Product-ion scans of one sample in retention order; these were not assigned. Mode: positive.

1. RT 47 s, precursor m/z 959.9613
mz, Rel. Int.
245.957, 1111
246.175, 645
255.798, 1326
463.820, 1827
513.025, 430
622.022, 1362
636.731, 968
674.985, 538
675.941, 1577
705.990, 932
866.550, 645
916.211, 2330
958.023, 1255
959.953, 9999

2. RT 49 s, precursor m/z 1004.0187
mz, Rel. Int.
341.109, 1018
395.919, 2328
439.975, 1600
602.882, 1418
617.908, 1127
644.001, 945
705.626, 1091
739.871, 1236
818.316, 509
838.817, 1055
868.198, 800
884.956, 945
922.014, 1455
942.419, 545
943.987, 9999
944.989, 1709
949.069, 654

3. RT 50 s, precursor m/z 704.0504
mz, Rel. Int.
314.977, 1108
360.259, 1133
380.818, 504
384.699, 1537
421.896, 907
493.067, 1788
502.080, 1083
544.772, 604
573.810, 1310
603.824, 504
644.009, 9999
645.015, 2719
645.199, 353
646.015, 705
688.852, 378

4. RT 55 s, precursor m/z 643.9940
mz, Rel. Int.
286.969, 6859
313.195, 9999
319.196, 9408
521.987, 6859
608.852, 5880

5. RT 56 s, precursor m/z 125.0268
mz, Rel. Int.
84.961, 8739
125.031, 9999

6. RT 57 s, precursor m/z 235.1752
mz, Rel. Int.
86.095, 9999
87.090, 1027
125.029, 711
173.079, 1659
213.940, 1856
217.101, 4623

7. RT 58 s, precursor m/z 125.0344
mz, Rel. Int.
102.969, 3269
120.984, 4436
125.035, 9999

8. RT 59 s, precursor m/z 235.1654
mz, Rel. Int.
86.099, 9999
183.925, 3784
207.024, 2606
217.103, 3362

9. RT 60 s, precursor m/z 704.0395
mz, Rel. Int.
80.947, 1415
335.179, 800
433.181, 1538
444.250, 338
545.251, 1138
644.011, 9999
644.281, 1230
645.013, 2153
659.217, 646

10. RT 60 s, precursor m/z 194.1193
mz, Rel. Int.
140.030, 1847
177.112, 1199
194.117, 9999

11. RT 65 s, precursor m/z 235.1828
mz, Rel. Int.
86.094, 1887
102.052, 768
163.006, 539
194.974, 620
195.101, 323
235.180, 9999

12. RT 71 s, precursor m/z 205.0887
mz, Rel. Int.
146.058, 462
153.017, 655
162.946, 501
170.067, 1079
188.071, 9999
189.069, 1579

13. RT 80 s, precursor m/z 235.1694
mz, Rel. Int.
86.098, 9999
193.734, 859

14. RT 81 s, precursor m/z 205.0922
mz, Rel. Int.
102.060, 317
144.079, 372
146.061, 1214
157.970, 372
163.942, 734
169.066, 453
170.056, 644
181.948, 354
187.100, 408
188.072, 9999
189.072, 2257
190.869, 154

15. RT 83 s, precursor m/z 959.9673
mz, Rel. Int.
272.941, 1706
288.921, 887
362.886, 1296
380.911, 1672
447.932, 956
489.716, 1058
489.922, 1058
497.699, 1365
504.129, 1229
698.928, 1365
760.713, 444
914.683, 956
957.980, 1604
959.975, 9999

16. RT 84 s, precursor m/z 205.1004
mz, Rel. Int.
115.059, 1050
146.067, 1804
159.092, 680
177.005, 355
188.070, 9999
189.074, 2959
190.070, 592
205.099, 1479

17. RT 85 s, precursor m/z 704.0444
mz, Rel. Int.
92.857, 418
153.029, 1415
343.281, 302
345.807, 649
390.061, 418
393.977, 673
435.740, 1391
464.845, 673
469.771, 835
488.953, 1021
510.959, 859
582.007, 928
603.197, 1044
623.927, 1183
644.016, 9999
645.017, 1067

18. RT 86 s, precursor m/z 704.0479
mz, Rel. Int.
249.062, 1792
350.877, 1300
445.887, 867
481.909, 1792
505.574, 405
537.207, 347
558.001, 1185
575.952, 954
622.025, 1098
631.018, 983
644.019, 9999
644.992, 693
645.029, 1648

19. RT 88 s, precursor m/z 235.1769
mz, Rel. Int.
86.098, 1743
125.029, 291
173.078, 243
181.090, 352
194.982, 291
201.103, 291
217.118, 298
232.871, 115
235.181, 9999

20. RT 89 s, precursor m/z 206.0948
mz, Rel. Int.
96.957, 454
117.091, 290
144.081, 1089
146.057, 399
159.098, 563
165.120, 581
170.056, 399
184.965, 354
187.004, 499
187.064, 227
187.836, 327
188.069, 9999
189.048, 354
189.069, 535
190.073, 526
195.026, 454

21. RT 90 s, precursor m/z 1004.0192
mz, Rel. Int.
84.076, 3698
173.092, 1404
346.947, 1438
383.092, 753
648.026, 1335
656.697, 1369
746.701, 719
922.030, 1404
924.004, 1404
943.999, 9999
944.991, 4177
945.493, 479
945.751, 1233
966.579, 479
984.504, 856

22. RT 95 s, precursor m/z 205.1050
mz, Rel. Int.
92.949, 668
118.063, 513
142.063, 680
144.079, 632
146.058, 1360
159.083, 692
159.100, 799
181.949, 787
182.020, 310
186.959, 585
187.996, 799
188.070, 9999
188.160, 155
189.070, 1599

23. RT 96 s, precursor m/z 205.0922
mz, Rel. Int.
109.062, 853
128.950, 110
132.085, 395
146.062, 1816
154.911, 459
159.087, 449
161.017, 119
164.148, 257
186.961, 385
188.071, 9999
189.069, 486
190.077, 651

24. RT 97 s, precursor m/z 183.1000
mz, Rel. Int.
97.970, 929
136.912, 1691
141.956, 3520
159.969, 5434
165.098, 2788
166.047, 1859
177.983, 1999
183.100, 9999

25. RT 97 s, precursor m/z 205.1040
mz, Rel. Int.
111.083, 1094
132.973, 1576
144.086, 1116
146.059, 2932
162.128, 1838
166.085, 1247
170.061, 263
188.068, 9999
189.072, 1576

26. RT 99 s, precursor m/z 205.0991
mz, Rel. Int.
146.058, 1019
159.090, 1753
177.023, 323
181.951, 480
187.108, 372
188.070, 9999
189.072, 1626
205.096, 3632

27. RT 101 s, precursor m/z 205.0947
mz, Rel. Int.
118.060, 160
144.082, 356
146.063, 173
147.067, 200
159.094, 818
160.093, 280
165.117, 254
178.089, 191
187.094, 489
188.070, 9999
188.949, 209
189.074, 1072
190.075, 213
205.097, 1828

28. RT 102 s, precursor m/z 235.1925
mz, Rel. Int.
86.098, 9999
149.063, 3245
189.135, 2974
217.111, 2379
218.109, 3081

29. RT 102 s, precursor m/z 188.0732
mz, Rel. Int.
97.971, 1299
118.069, 1228
123.083, 1067
129.049, 1139
163.111, 213
169.014, 1085
171.071, 943
177.012, 943
188.070, 9999

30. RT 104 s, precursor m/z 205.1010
mz, Rel. Int.
112.994, 221
144.078, 419
146.060, 750
162.795, 298
170.062, 381
188.069, 9999
188.995, 110
189.074, 1186
190.062, 215

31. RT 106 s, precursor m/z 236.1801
mz, Rel. Int.
86.098, 9999
109.101, 3411
120.082, 3823
166.082, 3411
191.116, 6352
207.026, 3763
212.944, 1588
230.965, 1999
234.003, 1235

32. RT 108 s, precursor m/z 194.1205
mz, Rel. Int.
97.062, 9999
120.082, 7051
135.043, 2565
136.978, 9106
168.101, 6796
170.969, 6923
171.045, 4489
190.986, 6923

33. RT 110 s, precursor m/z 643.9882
mz, Rel. Int.
183.104, 9999
219.000, 3387
240.069, 3710
380.704, 4516
422.204, 2418
430.440, 2904
464.103, 3870
587.996, 5320

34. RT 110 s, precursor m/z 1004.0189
mz, Rel. Int.
167.041, 2832
385.238, 1803
457.377, 515
486.813, 1974
602.992, 1116
622.008, 1888
643.989, 1202
678.967, 687
798.377, 1716
868.810, 1416
874.823, 1244
901.517, 2746
943.992, 9999
945.015, 3820

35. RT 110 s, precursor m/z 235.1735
mz, Rel. Int.
86.096, 9999
87.101, 6157
97.100, 4506
151.020, 5276
217.101, 6812

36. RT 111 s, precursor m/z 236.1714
mz, Rel. Int.
86.094, 5936
123.046, 5831
125.034, 9789
170.945, 6247
207.059, 9999
229.121, 4271

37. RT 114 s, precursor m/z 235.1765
mz, Rel. Int.
86.095, 1493
151.041, 555
211.958, 741
231.014, 741
235.179, 9999

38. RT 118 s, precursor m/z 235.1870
mz, Rel. Int.
86.095, 9999
117.998, 3289
203.934, 2192
217.116, 2466

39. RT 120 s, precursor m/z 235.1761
mz, Rel. Int.
86.096, 9999
179.181, 2691
181.085, 2483
210.959, 6623
212.963, 4484

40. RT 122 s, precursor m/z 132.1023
mz, Rel. Int.
86.096, 6738
113.963, 2373
132.105, 9999

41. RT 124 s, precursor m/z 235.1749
mz, Rel. Int.
86.097, 9999
126.037, 7777
197.893, 5694
216.964, 6807
229.995, 7641
231.936, 5279

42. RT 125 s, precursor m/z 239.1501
mz, Rel. Int.
83.087, 2942
90.060, 2313
96.091, 2863
125.139, 2274
137.129, 2510
169.138, 2588
195.122, 1647
200.073, 1255
231.933, 1960
237.118, 1412
239.152, 9999

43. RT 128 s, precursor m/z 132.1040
mz, Rel. Int.
114.056, 1986
122.019, 541
132.102, 9999

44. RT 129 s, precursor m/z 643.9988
mz, Rel. Int.
183.981, 9999
246.869, 4544
256.046, 5972
271.127, 8181
298.685, 1688
377.097, 7791
397.830, 7011
414.861, 6752
444.041, 5324
606.075, 5192
637.519, 3115

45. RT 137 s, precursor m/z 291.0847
mz, Rel. Int.
123.041, 7848
139.038, 9999
161.063, 1642
165.060, 5439
174.123, 1935
179.064, 2409
180.071, 2227
189.059, 2665
207.068, 5657
211.147, 2154
237.111, 1095
249.074, 1679
249.093, 1753
251.154, 2080
253.026, 1497

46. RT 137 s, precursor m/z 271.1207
mz, Rel. Int.
209.043, 1144
212.069, 1254
226.097, 2207
229.115, 1307
229.213, 709
251.992, 1307
255.095, 1144
271.117, 9999

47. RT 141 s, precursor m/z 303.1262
mz, Rel. Int.
137.060, 9999
138.064, 1485
157.107, 1000
197.037, 2142
237.096, 657
239.036, 1285
266.101, 1543
267.119, 1257
280.010, 1114
286.278, 914
287.111, 1086

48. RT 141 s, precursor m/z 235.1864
mz, Rel. Int.
86.097, 9490
87.099, 9999
155.104, 4082
190.150, 5000
208.013, 6837
213.001, 5102
218.093, 5406

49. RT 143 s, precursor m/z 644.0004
mz, Rel. Int.
291.179, 6002
307.865, 9001
331.930, 9999
357.046, 8003
361.089, 8167
416.934, 4833
492.223, 8003
509.065, 5670

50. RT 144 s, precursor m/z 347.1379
mz, Rel. Int.
153.058, 525
168.032, 588
172.058, 731
183.114, 1256
185.078, 9999
198.059, 604
202.039, 620
305.242, 525

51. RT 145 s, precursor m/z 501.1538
mz, Rel. Int.
185.082, 1182
186.094, 1091
251.130, 1091
265.142, 568
268.165, 1136
311.142, 818
341.194, 841
369.108, 909
374.909, 864
381.134, 659
390.151, 1295
403.874, 818
457.131, 1227
457.177, 386
501.156, 9999

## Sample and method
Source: Homo sapiens
Acquired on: maXis
Preparation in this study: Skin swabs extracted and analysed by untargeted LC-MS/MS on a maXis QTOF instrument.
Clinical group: healthy
Material: skin swab
Dataset: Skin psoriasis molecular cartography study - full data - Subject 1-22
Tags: Skin, Psoriasis
